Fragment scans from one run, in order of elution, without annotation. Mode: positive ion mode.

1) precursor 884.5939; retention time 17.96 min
strong (>30%): 884.596
medium (5-30%): 824.488 867.587

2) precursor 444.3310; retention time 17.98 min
strong (>30%): 315.182 427.305 444.326
weak (<5%): 339.015

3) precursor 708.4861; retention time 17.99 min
strong (>30%): 708.492
medium (5-30%): 691.455
weak (<5%): 88.114 88.123 133.082 233.194 277.207 277.221 691.424

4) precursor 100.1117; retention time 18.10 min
strong (>30%): 55.057 83.087 100.114
medium (5-30%): 53.042

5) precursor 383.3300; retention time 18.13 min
strong (>30%): 130.932 172.983 322.992 383.335
medium (5-30%): 112.925 174.923 174.942 201.016 202.965 218.908 218.945 234.973 256.955 256.972 256.995 260.946 262.957 278.966 303.046 323.033 323.050 338.995 339.009
weak (<5%): 88.115 216.966 263.018 278.945

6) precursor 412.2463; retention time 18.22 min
strong (>30%): 412.247
medium (5-30%): 88.115 100.114

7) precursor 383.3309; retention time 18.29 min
strong (>30%): 218.947 322.992 383.328
medium (5-30%): 112.921 130.933 154.926 172.944 172.977 172.986 174.921 174.946 216.968 218.913 219.021 234.982 256.968 257.002 260.955 260.991 261.031 278.964 339.000
weak (<5%): 180.976 190.989 198.965 200.939 201.010 217.019 241.000 262.905 262.926 262.941 262.955 263.020 338.972 339.028

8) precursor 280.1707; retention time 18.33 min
strong (>30%): 98.975 158.997 159.034 159.999 160.035 220.056 220.094
medium (5-30%): 99.977 113.059 149.024 201.046 202.043 202.053 219.049 219.090 238.147

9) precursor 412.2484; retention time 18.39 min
strong (>30%): 100.113 412.246

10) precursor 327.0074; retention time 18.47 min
strong (>30%): 98.986 174.992 251.005
medium (5-30%): 174.985 310.174

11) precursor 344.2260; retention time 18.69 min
strong (>30%): 98.985 251.000 327.008 327.079
medium (5-30%): 174.991 327.205
weak (<5%): 152.063 215.027

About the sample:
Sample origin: Rattus norvegicus
Study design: Rats selectively bred for low (LCR) or high (HCR) running capacity were sampled at rest or after 10 minutes of exercise. Mitochondria isolated from gastrocnemius muscle were profiled by lipidomics-style LC-MS. The design compares exercise versus rest and the two lines.
Treatment: 10 minutes exercise
Material: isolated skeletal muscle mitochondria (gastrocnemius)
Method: positive mode
Strain: low capacity runner (LCR)
Study: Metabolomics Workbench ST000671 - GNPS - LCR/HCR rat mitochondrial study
